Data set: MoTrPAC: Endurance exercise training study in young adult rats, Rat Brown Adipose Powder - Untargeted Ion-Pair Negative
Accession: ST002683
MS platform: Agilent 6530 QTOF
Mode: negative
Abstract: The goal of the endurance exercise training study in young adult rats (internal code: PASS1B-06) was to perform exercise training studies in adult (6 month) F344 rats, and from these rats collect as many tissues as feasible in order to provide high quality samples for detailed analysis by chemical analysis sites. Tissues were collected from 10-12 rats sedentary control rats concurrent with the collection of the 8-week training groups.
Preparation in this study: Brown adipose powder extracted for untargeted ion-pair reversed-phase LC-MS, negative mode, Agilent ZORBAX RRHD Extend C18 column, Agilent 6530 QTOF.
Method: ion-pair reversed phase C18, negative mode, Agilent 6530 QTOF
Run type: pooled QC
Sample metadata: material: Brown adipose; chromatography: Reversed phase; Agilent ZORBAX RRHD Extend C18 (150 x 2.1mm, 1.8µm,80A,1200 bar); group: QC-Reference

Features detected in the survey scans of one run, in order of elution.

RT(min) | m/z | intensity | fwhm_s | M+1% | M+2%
5.34 | 553.941 | 2.0e3 | 21 | - | -
5.35 | 574.949 | 3.2e3 | 30 | - | -
5.35 | 611.923 | 2.6e3 | 44 | - | -
5.35 | 305.023 | 2.3e3 | 53 | - | -
5.35 | 534.919 | 2.0e3 | 7 | - | -
5.37 | 447.922 | 6.7e3 | 78 | - | -
5.37 | 455.995 | 3.7e3 | 79 | - | -
5.37 | 497.982 | 2.8e3 | 59 | - | -
5.37 | 586.934 | 2.2e3 | 22 | - | -
5.37 | 537.997 | 2.1e3 | 22 | - | -
5.37 | 510.930 | 2.0e3 | 17 | - | -
5.39 | 343.995 | 6.6e3 | 12 | - | -
5.39 | 504.934 | 3.7e3 | 59 | - | -
5.39 | 449.918 | 3.2e3 | 88 | - | -
5.39 | 573.967 | 2.7e3 | 50 | - | -
5.39 | 480.882 | 2.4e3 | 71 | - | -
5.39 | 533.947 | 2.2e3 | 20 | - | -
5.39 | 450.921 | 2.2e3 | 42 | - | -
5.39 | 593.941 | 2.1e3 | 14 | - | -
5.39 | 580.985 | 2.1e3 | 55 | - | -
5.40 | 331.981 | 2.9e3 | 94 | - | -
5.40 | 476.960 | 2.9e3 | 31 | - | -
5.42 | 375.019 | 4.2e3 | 7 | - | -
5.42 | 413.983 | 3.1e3 | 45 | - | -
5.42 | 332.976 | 2.7e3 | 10 | - | -
5.42 | 518.953 | 2.2e3 | 56 | - | -
5.42 | 425.924 | 2.2e3 | 35 | - | -
5.42 | 480.887 | 2.1e3 | 14 | - | -
5.44 | 293.018 | 3.8e3 | 9 | - | -
5.44 | 491.965 | 3.2e3 | 26 | - | -
5.45 | 250.973 | 5.2e3 | 4 | - | -
5.45 | 247.963 | 3.2e3 | 7 | - | -
5.45 | 457.022 | 2.4e3 | 7 | - | -
5.45 | 293.046 | 2.2e3 | 5 | - | -
5.45 | 530.924 | 2.2e3 | 18 | - | -
5.45 | 505.869 | 2.1e3 | 19 | - | -
5.45 | 433.936 | 2.0e3 | 21 | - | -
5.47 | 135.030 | 4.6e3 | 10 | - | -
5.47 | 587.937 | 2.6e3 | 69 | - | -
5.47 | 414.978 | 2.4e3 | 12 | - | -
5.47 | 445.915 | 2.1e3 | 23 | - | -
5.48 | 648.199 | 8.2e3 | 5 | - | -
5.48 | 415.980 | 3.2e3 | 62 | - | -
5.48 | 531.921 | 3.0e3 | 23 | - | -
5.48 | 410.944 | 2.9e3 | 13 | - | -
5.48 | 230.870 | 2.4e3 | 75 | - | -
5.48 | 483.890 | 2.3e3 | 6 | - | -
5.48 | 307.931 | 2.2e3 | 49 | - | -
5.50 | 492.957 | 2.8e3 | 11 | - | -
5.50 | 462.925 | 2.7e3 | 60 | - | -
5.50 | 380.924 | 2.1e3 | 15 | - | -
5.52 | 484.905 | 2.3e3 | 62 | - | -
5.52 | 448.920 | 2.1e3 | 51 | - | -
5.53 | 355.042 | 5.2e3 | 6 | - | -
5.53 | 209.964 | 3.2e3 | 58 | - | -
5.53 | 409.961 | 2.5e3 | 67 | - | -
5.53 | 505.935 | 2.1e3 | 113 | - | -
5.53 | 532.927 | 2.0e3 | 16 | - | -
5.55 | 372.964 | 5.8e3 | 5 | - | -
5.55 | 371.007 | 2.8e3 | 4 | - | -
5.55 | 388.979 | 2.6e3 | 4 | - | -
5.55 | 241.083 | 2.3e3 | 4 | - | -
5.55 | 147.947 | 2.1e3 | 25 | - | -
5.57 | 363.921 | 3.7e3 | 35 | - | -
5.58 | 362.291 | 5.5e3 | 5 | - | -
5.58 | 390.966 | 3.0e3 | 63 | - | -
5.58 | 214.989 | 2.9e3 | 8 | - | -
5.58 | 318.997 | 2.3e3 | 6 | - | -
5.58 | 432.951 | 2.1e3 | 46 | - | -
5.58 | 398.882 | 2.1e3 | 11 | - | -
5.58 | 157.932 | 2.0e3 | 10 | - | -
5.60 | 433.178 | 3.8e3 | 7 | - | -
5.60 | 445.923 | 2.5e3 | 16 | - | -
5.62 | 118.925 | 6.0e3 | 69 | - | -
5.62 | 391.166 | 3.2e3 | 4 | - | -
5.62 | 258.865 | 2.6e3 | 10 | - | -
5.62 | 258.986 | 2.1e3 | 6 | - | -
5.63 | 232.976 | 7.1e3 | 62 | - | -
5.63 | 485.034 | 4.0e3 | 6 | 41 | -
5.63 | 201.958 | 3.3e3 | 17 | - | -
5.63 | 165.140 | 2.5e3 | 5 | - | -
5.63 | 325.904 | 2.2e3 | 64 | - | -
5.65 | 730.204 | 4.8e3 | 6 | - | -
5.65 | 748.126 | 3.5e3 | 5 | - | -
5.65 | 464.920 | 2.8e3 | 30 | - | -
5.67 | 422.932 | 4.8e3 | 42 | - | -
5.67 | 406.097 | 3.5e3 | 6 | - | -
5.68 | 288.950 | 4.2e3 | 9 | - | -
5.68 | 377.004 | 2.8e3 | 5 | - | -
5.68 | 352.980 | 2.5e3 | 6 | - | -
5.68 | 289.992 | 2.3e3 | 82 | - | -
5.68 | 593.938 | 2.1e3 | 12 | - | -
5.68 | 270.977 | 2.0e3 | 7 | - | -
5.70 | 435.962 | 8.0e3 | 8 | - | -
5.70 | 511.028 | 6.1e3 | 5 | - | -
5.70 | 142.998 | 6.1e3 | 7 | - | -
5.70 | 303.952 | 5.7e3 | 8 | 33 | 28
5.70 | 363.973 | 5.5e3 | 8 | - | -
5.70 | 481.952 | 4.8e3 | 7 | - | -
5.70 | 317.970 | 4.0e3 | 8 | - | -
5.70 | 445.978 | 3.7e3 | 9 | - | -
5.70 | 399.028 | 3.5e3 | 6 | - | -
5.70 | 493.017 | 3.2e3 | 5 | - | -
5.70 | 475.008 | 3.1e3 | 6 | - | -
5.70 | 112.989 | 2.8e3 | 10 | - | -
5.70 | 434.980 | 2.7e3 | 8 | - | -
5.70 | 554.981 | 2.6e3 | 5 | - | -
5.70 | 479.913 | 2.5e3 | 9 | 47 | -
5.70 | 521.047 | 2.5e3 | 7 | - | -
5.70 | 413.002 | 2.3e3 | 9 | - | -
5.70 | 561.919 | 2.2e3 | 9 | - | -
5.70 | 521.961 | 2.2e3 | 7 | - | -
5.72 | 115.921 | 5.8e3 | 20 | - | -
5.72 | 496.026 | 4.8e3 | 6 | - | -
5.72 | 347.025 | 4.7e3 | 6 | - | -
5.72 | 129.020 | 4.6e3 | 7 | - | -
5.72 | 302.066 | 4.2e3 | 6 | - | -
5.72 | 380.030 | 4.0e3 | 5 | - | -
5.72 | 181.012 | 3.4e3 | 5 | - | -
5.72 | 99.009 | 3.3e3 | 11 | - | -
5.72 | 370.953 | 3.0e3 | 7 | - | -
5.72 | 417.950 | 3.0e3 | 8 | - | -
5.72 | 449.973 | 2.9e3 | 8 | - | -
5.72 | 331.000 | 2.8e3 | 7 | - | -
5.72 | 399.941 | 2.7e3 | 6 | - | -
5.72 | 464.032 | 2.4e3 | 5 | - | -
5.72 | 349.013 | 2.3e3 | 4 | - | -
5.72 | 202.929 | 2.3e3 | 7 | - | -
5.72 | 586.099 | 2.2e3 | 4 | - | -
5.72 | 342.923 | 2.1e3 | 5 | - | -
5.72 | 469.946 | 2.1e3 | 11 | - | -
5.72 | 114.934 | 2.0e3 | 89 | - | -
5.72 | 557.992 | 2.0e3 | 5 | - | -
5.73 | 436.945 | 2.5e3 | 8 | - | -
5.73 | 510.972 | 2.0e3 | 5 | - | -
5.75 | 556.973 | 2.1e3 | 11 | - | -
5.78 | 289.991 | 2.0e3 | 16 | - | -
5.80 | 251.974 | 6.9e3 | 60 | - | -
5.82 | 263.994 | 5.4e3 | 33 | - | -
5.82 | 410.939 | 2.2e3 | 17 | - | -
5.82 | 306.083 | 2.1e3 | 4 | - | -
5.82 | 525.902 | 2.0e3 | 6 | - | -
5.83 | 211.960 | 4.2e3 | 10 | - | -
5.85 | 61.990 | 4.0e3 | 6 | - | -
5.85 | 103.921 | 3.1e3 | 33 | - | -
5.85 | 412.934 | 2.0e3 | 8 | - | -
5.87 | 102.977 | 9.1e3 | 14 | - | -
5.87 | 119.036 | 6.0e3 | 4 | - | -
5.87 | 100.934 | 5.5e3 | 20 | - | -
5.87 | 131.945 | 3.4e3 | 5 | - | -
5.87 | 209.031 | 3.2e3 | 5 | - | -
5.87 | 161.944 | 2.2e3 | 6 | - | -
5.87 | 321.964 | 2.0e3 | 6 | - | -
5.88 | 131.928 | 2.8e3 | 9 | - | -
5.88 | 382.917 | 2.3e3 | 11 | - | -
5.90 | 245.044 | 9.3e3 | 6 | - | -
5.90 | 308.100 | 5.9e3 | 7 | 18 | -
5.90 | 362.292 | 4.0e3 | 4 | - | -
5.90 | 396.117 | 3.0e3 | 6 | - | -
5.90 | 344.969 | 2.1e3 | 5 | - | -
5.92 | 632.206 | 3.5e3 | 4 | - | -
5.95 | 343.996 | 7.5e3 | 6 | 17 | -
5.95 | 196.896 | 6.8e3 | 7 | - | -
5.95 | 582.068 | 5.9e3 | 4 | - | -
5.95 | 316.036 | 4.4e3 | 6 | - | -
5.95 | 290.946 | 3.5e3 | 6 | - | -
5.95 | 857.700 | 3.2e3 | 4 | - | -
5.97 | 526.825 | 8.9e3 | 5 | - | -
5.97 | 216.929 | 8.3e3 | 6 | - | -
5.97 | 624.801 | 7.7e3 | 5 | - | -
5.97 | 744.760 | 7.6e3 | 5 | - | -
5.97 | 532.841 | 7.3e3 | 6 | - | -
5.97 | 446.821 | 5.7e3 | 5 | - | -
5.97 | 428.849 | 5.4e3 | 5 | - | -
5.97 | 646.785 | 5.0e3 | 6 | - | -
5.97 | 147.031 | 4.9e3 | 6 | - | -
5.97 | 630.818 | 4.8e3 | 5 | - | -
5.97 | 618.161 | 4.7e3 | 5 | - | -
5.97 | 228.946 | 4.0e3 | 7 | - | -
5.97 | 129.021 | 4.0e3 | 5 | - | -
5.97 | 101.026 | 4.0e3 | 4 | - | -
5.97 | 800.002 | 3.3e3 | 6 | - | -
5.97 | 87.010 | 3.0e3 | 11 | - | -
5.97 | 750.777 | 2.9e3 | 6 | - | -
5.97 | 178.885 | 2.7e3 | 7 | - | -
5.97 | 842.736 | 2.6e3 | 5 | - | -
5.97 | 762.734 | 2.6e3 | 5 | - | -
5.97 | 330.871 | 2.3e3 | 7 | - | -
5.97 | 332.281 | 2.1e3 | 5 | - | -
5.97 | 882.692 | 2.1e3 | 4 | - | -
5.97 | 664.755 | 2.1e3 | 5 | - | -
5.98 | 198.919 | 3.1e3 | 6 | - | -
6.00 | 434.865 | 4.4e3 | 7 | - | -
6.00 | 864.717 | 3.3e3 | 8 | - | -
6.00 | 336.888 | 3.2e3 | 9 | - | -
6.00 | 548.807 | 3.2e3 | 7 | - | -
6.00 | 766.742 | 2.4e3 | 6 | - | -
6.00 | 276.942 | 2.2e3 | 5 | - | -
6.02 | 652.800 | 3.2e3 | 6 | - | -
6.02 | 554.823 | 2.6e3 | 6 | - | -
6.02 | 668.766 | 2.6e3 | 6 | - | -
6.03 | 456.011 | 7.3e3 | 12 | 30 | 84
6.03 | 137.892 | 6.5e3 | 16 | - | -
6.03 | 450.830 | 2.3e3 | 9 | - | -
6.03 | 456.847 | 2.0e3 | 6 | - | -
6.05 | 132.900 | 8.0e3 | 14 | - | -
6.05 | 270.797 | 3.2e3 | 10 | - | -
6.07 | 436.944 | 4.4e3 | 8 | 30 | 61
6.10 | 472.005 | 2.0e3 | 14 | - | -
6.12 | 74.941 | 2.6e3 | 13 | - | -
6.12 | 403.944 | 2.0e3 | 15 | - | -
6.13 | 154.869 | 2.2e3 | 18 | - | -
6.15 | 94.925 | 4.2e3 | 11 | - | -
6.17 | 92.928 | 5.6e3 | 12 | - | -
6.18 | 155.866 | 5.0e3 | 19 | - | -
6.23 | 153.869 | 5.8e3 | 20 | - | -
6.23 | 144.870 | 3.9e3 | 13 | - | -
6.23 | 146.867 | 3.5e3 | 14 | - | -
6.27 | 162.843 | 2.3e3 | 11 | - | -
6.32 | 299.006 | 5.4e3 | 4 | - | -
6.33 | 329.016 | 5.5e3 | 4 | - | -
6.33 | 359.027 | 5.2e3 | 4 | - | -
6.33 | 171.028 | 3.6e3 | 3 | - | -
6.33 | 439.097 | 2.6e3 | 5 | - | -
6.33 | 316.980 | 2.4e3 | 4 | - | -
6.35 | 204.965 | 3.6e3 | 4 | - | -
6.35 | 146.983 | 2.4e3 | 4 | - | -
6.37 | 199.805 | 2.5e3 | 6 | - | -
6.38 | 197.808 | 7.3e3 | 5 | - | -
6.38 | 195.811 | 5.6e3 | 4 | - | -
6.40 | 370.223 | 3.0e3 | 8 | - | -
6.43 | 204.048 | 4.7e3 | 7 | - | -
6.43 | 406.318 | 4.2e3 | 9 | 35 | -
6.43 | 231.968 | 3.2e3 | 9 | - | -
6.43 | 92.035 | 2.8e3 | 8 | - | -
6.45 | 531.063 | 8.8e3 | 6 | - | -
6.45 | 501.052 | 6.0e3 | 5 | 32 | -
6.45 | 240.050 | 5.8e3 | 6 | - | -
6.45 | 325.008 | 4.6e3 | 9 | - | -
6.45 | 437.023 | 4.5e3 | 7 | - | -
6.45 | 422.059 | 4.5e3 | 6 | - | -
6.45 | 310.045 | 3.5e3 | 9 | - | -
6.45 | 458.060 | 3.3e3 | 4 | 34 | -
6.45 | 316.062 | 2.9e3 | 5 | - | -
6.45 | 346.047 | 2.8e3 | 6 | - | -
6.45 | 352.062 | 2.7e3 | 5 | - | -
6.45 | 549.035 | 2.4e3 | 4 | - | -
6.45 | 525.044 | 2.2e3 | 8 | - | -
6.45 | 439.019 | 2.2e3 | 6 | - | -
6.45 | 90.934 | 2.1e3 | 7 | - | -
6.45 | 327.003 | 2.0e3 | 8 | - | -
6.47 | 346.992 | 8.9e3 | 5 | 18 | 53
6.47 | 471.041 | 5.6e3 | 6 | - | -
6.47 | 136.893 | 5.2e3 | 20 | - | -
6.47 | 395.056 | 4.8e3 | 8 | - | -
6.47 | 526.171 | 4.2e3 | 6 | - | -
6.47 | 283.041 | 3.6e3 | 6 | - | -
6.47 | 252.980 | 3.5e3 | 7 | - | -
6.47 | 460.998 | 3.2e3 | 3 | - | -
6.47 | 477.055 | 2.3e3 | 6 | - | -
6.47 | 89.926 | 2.0e3 | 8 | - | -
6.48 | 441.031 | 6.4e3 | 9 | 24 | -
6.48 | 401.014 | 4.7e3 | 6 | - | -
6.48 | 365.043 | 4.5e3 | 6 | - | -
6.48 | 426.994 | 4.2e3 | 5 | - | -
6.48 | 364.992 | 3.9e3 | 4 | - | -
6.48 | 292.935 | 3.2e3 | 7 | - | -
6.48 | 336.967 | 3.1e3 | 10 | - | -
6.48 | 404.948 | 3.1e3 | 5 | - | -
6.48 | 428.992 | 2.8e3 | 9 | - | -
6.48 | 589.017 | 2.7e3 | 4 | - | -
6.48 | 523.033 | 2.6e3 | 5 | - | -
6.48 | 338.962 | 2.6e3 | 9 | - | -
6.48 | 320.995 | 2.5e3 | 11 | - | -
6.48 | 513.027 | 2.5e3 | 6 | - | -
6.48 | 294.931 | 2.3e3 | 5 | - | -
6.48 | 447.048 | 2.3e3 | 7 | - | -
6.48 | 448.992 | 2.3e3 | 9 | - | -
6.50 | 371.007 | 8.4e3 | 11 | - | -
6.50 | 111.020 | 8.0e3 | 5 | - | -
6.50 | 450.976 | 4.7e3 | 20 | - | -
6.50 | 335.034 | 4.7e3 | 9 | - | -
6.50 | 483.018 | 4.2e3 | 8 | - | -
6.50 | 417.035 | 3.7e3 | 17 | - | -
6.50 | 206.961 | 3.5e3 | 9 | - | -
6.50 | 362.955 | 3.5e3 | 5 | - | -
6.50 | 288.964 | 3.3e3 | 8 | - | -
6.50 | 253.030 | 2.9e3 | 7 | - | -
6.50 | 399.065 | 2.9e3 | 5 | - | -
6.50 | 370.967 | 2.6e3 | 4 | - | -
6.50 | 182.918 | 2.5e3 | 10 | - | -
6.50 | 70.947 | 2.4e3 | 5 | - | -
6.50 | 186.992 | 2.3e3 | 9 | - | -
6.50 | 487.007 | 2.3e3 | 10 | - | -
6.50 | 610.997 | 2.3e3 | 7 | - | -
6.50 | 539.002 | 2.2e3 | 10 | - | -
6.52 | 411.020 | 8.9e3 | 9 | 19 | -
6.52 | 286.969 | 8.4e3 | 8 | - | -
6.52 | 287.052 | 8.1e3 | 6 | - | -
6.52 | 368.972 | 6.0e3 | 11 | - | -
6.52 | 180.921 | 4.4e3 | 9 | - | -
6.52 | 206.962 | 3.9e3 | 15 | - | -
6.52 | 446.992 | 3.8e3 | 7 | - | -
6.52 | 444.962 | 3.3e3 | 14 | - | -
6.52 | 386.976 | 2.9e3 | 8 | - | -
6.52 | 258.994 | 2.8e3 | 7 | - | -
6.52 | 493.023 | 2.8e3 | 16 | - | -
6.52 | 208.984 | 2.6e3 | 8 | - | -
6.52 | 532.979 | 2.4e3 | 7 | - | -
6.52 | 420.966 | 2.2e3 | 10 | - | -
6.53 | 453.008 | 7.3e3 | 10 | 19 | -
6.53 | 229.013 | 5.3e3 | 7 | - | -
6.53 | 392.965 | 4.9e3 | 21 | - | -
6.53 | 528.991 | 4.1e3 | 7 | - | -
6.53 | 535.010 | 4.0e3 | 10 | - | -
6.53 | 405.005 | 2.8e3 | 10 | - | -
6.53 | 416.937 | 2.5e3 | 7 | - | -
6.53 | 374.934 | 2.5e3 | 16 | - | -
6.53 | 376.927 | 2.3e3 | 17 | - | -
6.53 | 312.969 | 2.3e3 | 7 | - | -
6.53 | 291.990 | 2.2e3 | 26 | - | -
6.53 | 348.976 | 2.0e3 | 8 | - | -
6.55 | 306.953 | 3.0e3 | 17 | - | -
6.55 | 408.986 | 2.9e3 | 11 | - | -
6.55 | 414.943 | 2.8e3 | 7 | - | -
6.55 | 192.960 | 2.7e3 | 19 | - | -
6.55 | 212.925 | 2.3e3 | 5 | - | -
6.57 | 289.034 | 8.8e3 | 8 | - | -
6.57 | 416.982 | 5.9e3 | 20 | - | -
6.57 | 276.942 | 5.1e3 | 18 | - | -
6.57 | 394.960 | 3.1e3 | 7 | - | -
6.57 | 388.958 | 2.8e3 | 14 | - | -
6.57 | 311.013 | 2.8e3 | 6 | - | -
6.57 | 526.958 | 2.5e3 | 19 | - | -
6.57 | 486.946 | 2.5e3 | 9 | - | -
6.58 | 498.984 | 7.5e3 | 19 | - | -
6.58 | 334.978 | 4.7e3 | 21 | - | -
6.58 | 358.949 | 4.0e3 | 8 | - | -
6.58 | 282.959 | 3.5e3 | 16 | - | -
6.58 | 522.969 | 3.3e3 | 7 | - | -
6.58 | 200.956 | 3.0e3 | 10 | - | -
6.58 | 490.984 | 2.6e3 | 14 | - | -
6.60 | 323.003 | 5.0e3 | 5 | - | -
6.60 | 287.025 | 4.2e3 | 7 | - | -
6.60 | 193.984 | 3.0e3 | 5 | - | -
6.60 | 445.011 | 2.8e3 | 6 | - | -
6.60 | 622.975 | 2.2e3 | 5 | - | -
6.60 | 369.029 | 2.2e3 | 11 | - | -
6.60 | 553.075 | 2.2e3 | 6 | - | -
6.62 | 300.039 | 6.9e3 | 13 | - | -
6.62 | 391.082 | 5.2e3 | 6 | - | -
6.62 | 283.069 | 5.1e3 | 5 | - | -
6.62 | 473.085 | 4.6e3 | 7 | - | -
6.62 | 377.055 | 4.1e3 | 7 | - | -
6.62 | 531.094 | 3.5e3 | 8 | - | -
6.62 | 364.970 | 3.5e3 | 7 | - | -
6.62 | 347.046 | 3.2e3 | 7 | - | -
6.62 | 669.017 | 2.1e3 | 4 | - | -
6.63 | 505.140 | 8.3e3 | 5 | 31 | 54
6.63 | 315.097 | 8.0e3 | 6 | - | -
6.63 | 263.038 | 7.4e3 | 7 | - | -
6.63 | 491.113 | 6.3e3 | 6 | - | -
6.63 | 407.173 | 6.1e3 | 5 | - | -
6.63 | 319.026 | 5.3e3 | 5 | - | -
6.63 | 116.051 | 4.8e3 | 6 | - | -
6.63 | 409.167 | 3.9e3 | 5 | - | -
6.63 | 357.003 | 3.7e3 | 5 | - | -
6.63 | 148.981 | 3.3e3 | 14 | - | -
6.63 | 321.018 | 3.0e3 | 7 | - | -
6.63 | 519.061 | 2.9e3 | 7 | - | -
6.63 | 437.002 | 2.7e3 | 5 | - | -
6.63 | 451.032 | 2.7e3 | 9 | - | -
6.63 | 499.066 | 2.7e3 | 6 | - | -
6.63 | 643.054 | 2.5e3 | 9 | - | -
6.63 | 493.113 | 2.5e3 | 7 | - | -
6.63 | 537.033 | 2.4e3 | 9 | - | -
6.63 | 513.152 | 2.4e3 | 5 | - | -
6.63 | 1037.933 | 2.4e3 | 27 | - | -
6.63 | 483.090 | 2.3e3 | 4 | - | -
6.63 | 454.272 | 2.2e3 | 5 | - | -
6.63 | 602.998 | 2.2e3 | 12 | - | -
6.65 | 525.080 | 7.8e3 | 7 | 30 | -
6.65 | 307.068 | 7.0e3 | 7 | - | -
6.65 | 461.047 | 6.7e3 | 7 | - | -
6.65 | 449.092 | 6.3e3 | 8 | - | -
6.65 | 323.041 | 5.9e3 | 8 | - | -
6.65 | 463.039 | 5.8e3 | 7 | - | -
6.65 | 587.143 | 5.1e3 | 6 | - | -
6.65 | 225.065 | 5.1e3 | 7 | - | -
6.65 | 116.973 | 4.7e3 | 17 | - | -
6.65 | 337.027 | 4.1e3 | 7 | - | -
6.65 | 485.064 | 3.9e3 | 6 | - | -
6.65 | 399.025 | 3.9e3 | 8 | - | -
6.65 | 343.000 | 3.9e3 | 4 | - | -
6.65 | 567.068 | 3.8e3 | 8 | - | -
6.65 | 301.052 | 3.7e3 | 23 | - | -
6.65 | 383.049 | 3.7e3 | 9 | - | -
6.65 | 511.157 | 3.6e3 | 5 | - | -
6.65 | 483.024 | 3.5e3 | 12 | - | -
6.65 | 317.092 | 3.1e3 | 6 | - | -
